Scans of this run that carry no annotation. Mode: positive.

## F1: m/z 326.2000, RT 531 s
109.1335 13
111.0450 29
123.1124 17
140.1189 23
149.1271 22
151.1477 46
152.0117 12
155.1778 22
165.1756 108
169.0937 13
177.1975 69
179.1204 94
184.2310 23
195.1311 68
207.1591 667
210.0101 28
223.2165 22
225.2622 132
228.1975 76
253.2659 21
266.2570 43
281.3116 70
282.2860 34
294.3425 12
296.2954 13
306.3575 12
308.3355 999
309.2915 351

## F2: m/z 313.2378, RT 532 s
95.1292 13
98.1078 11
99.1369 189
151.2002 42
153.0117 12
157.1342 13
163.1563 13
171.1625 97
172.0265 14
183.2372 28
191.1838 150
191.9146 18
209.2594 12
211.2235 19
225.2863 289
237.2555 17
239.1433 41
243.3072 13
250.1600 15
254.1306 18
276.7020 26
278.2773 15
279.1978 24
281.2082 46
283.3069 379
284.1321 30
295.3556 999
296.2962 77

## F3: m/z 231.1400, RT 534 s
113.1548 15
114.1211 23
124.0841 20
133.1581 135
135.1673 376
136.0295 12
137.1508 81
147.1858 179
149.1828 250
150.1795 13
152.9453 22
159.8433 18
175.1893 999
176.0958 23
185.1777 166
190.1604 48
203.2445 533
204.1462 64
213.2070 697

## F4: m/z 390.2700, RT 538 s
126.9676 51
141.1489 66
155.1457 56
157.0300 71
260.3053 204
289.3028 79
293.3314 215
302.3786 153
306.3790 999
308.3302 272
327.3758 300
331.3619 75
339.4149 62
345.4187 576
346.3934 93
347.4111 90
348.4082 96
358.4268 159
362.1754 83
366.9232 52
373.3512 352
374.3000 70

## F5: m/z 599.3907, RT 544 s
138.1492 38
159.1260 43
166.1820 27
184.2015 52
202.2250 13
210.2109 121
216.2190 675
224.2825 35
242.2558 37
298.3054 557
302.2551 336
302.8606 24
345.3690 13
385.3644 480
416.3550 430
424.4877 74
467.4708 999
468.1466 51
537.5004 14
538.5154 48
539.5245 16
541.5663 29
567.5818 39
581.5795 47
582.4015 18

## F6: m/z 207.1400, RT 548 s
69.0513 11
99.0550 37
111.0931 78
124.1668 46
135.1460 164
139.1457 43
147.0413 121
147.8509 14
151.1358 241
151.8068 46
161.1696 161
165.1661 273
179.0714 197
187.1644 12
189.1581 999
189.7734 139
193.0544 11

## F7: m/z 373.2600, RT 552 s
126.0876 19
181.2323 22
189.2343 20
211.2621 38
221.2739 15
242.2483 60
251.2837 55
315.3603 76
317.3759 999
329.1188 20
341.4180 88
355.4025 918
356.3398 543

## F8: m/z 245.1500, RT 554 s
97.1293 20
123.1394 298
137.1504 41
147.0465 20
149.1350 184
153.8966 28
155.0876 34
162.1752 53
165.9608 30
173.2122 337
174.1562 21
175.1696 459
177.1276 69
184.0587 21
187.2100 458
188.1586 28
189.1505 358
190.0941 43
199.1484 168
201.2488 146
203.1659 606
204.1011 65
210.0054 25
211.1880 21
214.1689 31
217.2518 727
227.1835 999
228.0984 148

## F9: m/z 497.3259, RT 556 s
113.0598 52
116.1073 216
119.0492 85
123.1166 55
234.1610 44
269.3278 37
361.1628 70
410.2212 999
458.3282 42
497.3201 599

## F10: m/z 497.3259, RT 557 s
182.2234 32
361.3665 47
365.3308 76
367.4267 47
379.2811 51
398.4169 41
407.2899 52
409.4578 113
410.3448 999
411.3495 56
412.2762 46
421.5011 55
422.4758 34
423.3788 53
434.4150 48
437.2581 189
439.4918 194
441.3875 34
451.5385 49
452.4116 83
453.3354 72
461.4085 97
465.3786 185
469.9297 62
478.5845 81
479.5025 428
480.4452 293
488.8763 39

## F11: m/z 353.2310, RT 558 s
125.1544 27
137.1740 35
149.1268 23
165.1488 30
167.1416 22
171.1573 401
185.1351 45
189.1875 20
193.2308 21
207.1047 19
211.1954 24
231.2229 23
237.2639 58
263.3301 26
265.2595 47
267.3180 20
277.2508 63
281.2840 22
293.2940 132
295.2834 107
297.3348 38
307.3795 240
311.3055 27
317.3310 173
321.2887 181
335.3353 999
336.2849 79
336.9139 28

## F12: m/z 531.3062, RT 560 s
339.4206 112
371.4122 98
376.4031 924
387.4277 330
391.2788 131
399.4765 207
418.4485 154
430.5053 255
437.5042 148
446.5226 115
449.4988 185
455.4405 220
467.3880 182
468.4345 138
469.5251 119
470.8276 129
471.5759 693
472.7009 200
473.5252 444
485.7641 248
487.0464 256
488.5585 104
495.3143 309
496.0920 134
499.5713 328
512.4982 108
513.4890 999
514.5269 524

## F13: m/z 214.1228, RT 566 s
114.1503 46
123.1373 63
126.1384 40
138.0999 607
140.0596 26
141.1564 123
142.1306 33
142.9441 24
158.1014 742
169.2098 31
172.2013 121
179.2260 438
185.1931 62
186.1765 206
195.2197 134
196.2256 999

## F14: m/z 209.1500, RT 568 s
101.1102 24
109.1371 300
121.1278 29
123.1254 348
123.8888 13
139.0877 112
139.8816 19
152.1466 48
153.1682 999
177.1895 30
181.2355 187
182.1764 12
191.2283 746
192.0283 59

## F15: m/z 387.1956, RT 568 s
101.0599 18
105.0700 166
175.0154 108
227.0464 11
231.0779 72
275.0679 83
331.1305 999
387.1927 104

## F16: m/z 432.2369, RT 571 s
98.9845 14
101.0600 20
105.0702 12
119.0491 23
175.0156 123
231.0775 59
275.0682 85
331.1308 999
387.1935 143

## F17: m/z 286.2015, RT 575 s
169.1797 10
186.2229 10
187.0049 11
212.2457 14
213.1391 31
225.2544 14
229.2264 18
230.2336 38
239.2447 10
242.2501 11
244.1841 16
248.2332 15
250.2227 36
251.2029 34
254.3205 19
257.2927 21
268.2779 167
269.2519 999
270.1295 32

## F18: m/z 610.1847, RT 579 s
149.0449 163
167.0554 62
221.0842 244
225.0430 29
239.0947 166
266.9988 18
281.0512 111
285.0097 276
299.0618 215
344.9761 56
355.0699 999
359.0269 15
371.1021 11
373.0799 20
400.9851 99
415.0362 105
418.9947 83
489.0550 20

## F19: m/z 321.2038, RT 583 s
245.1943 999
245.9220 108
263.3110 17
265.3205 11
279.3496 10
285.2292 18
289.2707 47
291.2773 102
303.2834 118
304.2980 11

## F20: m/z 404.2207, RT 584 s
95.0860 19
101.0588 16
114.8375 12
121.1006 21
123.0625 14
123.0802 16
125.0954 13
140.1434 17
151.0726 48
154.0871 41
221.1502 30
251.1616 300
252.1648 36
279.2194 14
292.2022 299
293.1859 30
302.1867 141
306.0472 13
319.2395 21
320.1601 34
320.1959 35
329.1701 35
333.2396 68
346.3696 12
361.1987 45
376.2600 999
386.2361 21
386.2821 28

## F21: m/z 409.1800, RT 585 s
219.2115 18
243.2294 61
253.2528 26
277.2762 32
289.3192 19
291.3552 25
293.3240 23
305.3725 35
306.3259 69
307.3794 34
309.2975 39
325.1582 21
326.3441 158
327.2821 555
328.1979 21
336.3064 437
347.3185 18
349.3958 56
351.4036 37
362.4355 18
363.4193 35
373.4318 33
374.4575 57
377.4040 29
381.3513 21
390.4311 135
391.4095 226
392.3447 999

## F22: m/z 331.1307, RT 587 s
101.1391 60
165.2084 13
175.1385 605
181.1051 75
209.2617 58
210.9355 10
227.2341 94
231.1984 405
239.2258 11
245.2617 17
253.2511 32
255.2910 26
257.3177 31
259.2896 13
271.2806 63
273.3177 24
275.2156 999
276.0727 76
285.3123 57
286.2763 20
287.2958 16
289.3482 34
294.0326 21
295.3484 31
301.3595 22
313.3246 371
314.2849 38

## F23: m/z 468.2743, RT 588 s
123.0748 104
157.1979 85
168.1539 143
263.2830 108
277.3017 85
335.4006 89
349.7310 91
356.3243 76
377.3863 114
379.4282 100
383.3497 82
384.3518 138
392.4059 82
393.3580 96
405.3825 515
406.4139 98
407.3678 186
408.3851 218
409.4937 278
410.3787 999
411.4528 143
422.3313 237
423.3376 638
424.4101 159
433.4507 126
449.3530 330
450.4980 924
451.4630 711

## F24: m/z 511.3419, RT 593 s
295.2890 38
364.3547 136
382.3134 42
393.4644 34
395.4195 39
398.4690 53
399.3927 61
404.4663 33
406.4113 85
410.4990 583
411.6972 65
412.3970 999
413.3109 88
419.4754 49
421.6554 45
433.4019 52
435.4331 153
439.4752 37
451.4476 159
453.5046 596
454.5085 83
465.4493 58
467.3332 32
475.4718 56
479.5775 97
493.4503 410
494.5872 145
503.1663 31

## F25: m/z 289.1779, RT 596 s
83.1042 29
127.0384 21
139.0413 29
149.1610 308
167.2044 59
187.2340 60
199.1095 20
242.2783 33
245.2629 74
246.2487 28
247.3074 61
259.2972 999
260.1075 68
262.1354 30

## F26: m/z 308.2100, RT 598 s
123.1653 251
138.1180 334
149.1930 406
181.0726 223
224.2703 475
236.2509 355
237.1001 198
237.9464 523
248.1218 272
249.2206 172
252.2843 917
259.2633 205
264.2883 326
270.0168 159
270.8460 999
272.2867 230
275.7091 142
294.2392 272
299.0471 537
299.9323 326

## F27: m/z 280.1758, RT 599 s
89.0391 428
119.1479 14
145.0519 999
150.9625 264
151.8553 17
180.2168 69
207.1733 266
208.0892 16
232.2282 37
234.2847 16
244.3086 21
263.1971 948
264.0061 11

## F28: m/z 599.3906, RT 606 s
159.0460 23
166.1102 35
184.1593 472
184.8272 45
196.1572 13
202.2285 15
210.2021 13
213.1518 13
216.1599 475
217.1509 23
242.1672 29
298.2614 999
299.1255 27
302.2926 203
367.4287 17
383.3696 11
385.3652 248
416.3710 18
424.4328 17
459.3658 85
467.4508 306
468.3453 13
498.6063 19
499.4420 715
543.4835 26
554.5629 16
567.4809 13
581.3890 48

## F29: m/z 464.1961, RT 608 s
291.2581 25
332.3630 42
334.3148 37
363.0912 25
376.3636 93
377.4187 52
379.2424 33
385.0783 27
388.4185 31
390.3017 37
400.9261 53
404.3889 80
405.4329 33
406.3986 112
407.1922 122
408.2313 292
415.5071 24
418.4387 62
419.4260 145
420.3577 37
428.1514 35
431.4264 24
432.3440 95
445.5318 92
446.4143 284
447.2798 999
448.3163 43
455.6774 136

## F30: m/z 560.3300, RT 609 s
156.1757 499
174.1581 999
211.2225 25
369.3736 26
387.3246 33
421.4318 34
423.5037 48
424.3414 68
425.3571 35
430.5043 39
443.5433 28
448.5396 60
458.4338 26
459.4729 31
472.5086 34
486.4943 28
497.4941 87
499.4850 30
500.4356 41
501.4308 28
502.5747 91
514.7888 35
515.5696 57
524.8163 36
528.4448 44
542.3905 940
543.4277 227
551.9200 30

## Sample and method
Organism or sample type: Homo sapiens
Mass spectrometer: LTQ Orbitrap Velos
Preparation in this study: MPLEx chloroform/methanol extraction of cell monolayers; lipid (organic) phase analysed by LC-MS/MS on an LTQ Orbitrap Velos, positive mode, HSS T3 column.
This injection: method: lipidomics LC-MS/MS positive mode, HSS T3 column, LTQ Orbitrap Velos; treatment: icMERS-CoV infection; time: 36 h; material: primary human airway epithelial cells
Project: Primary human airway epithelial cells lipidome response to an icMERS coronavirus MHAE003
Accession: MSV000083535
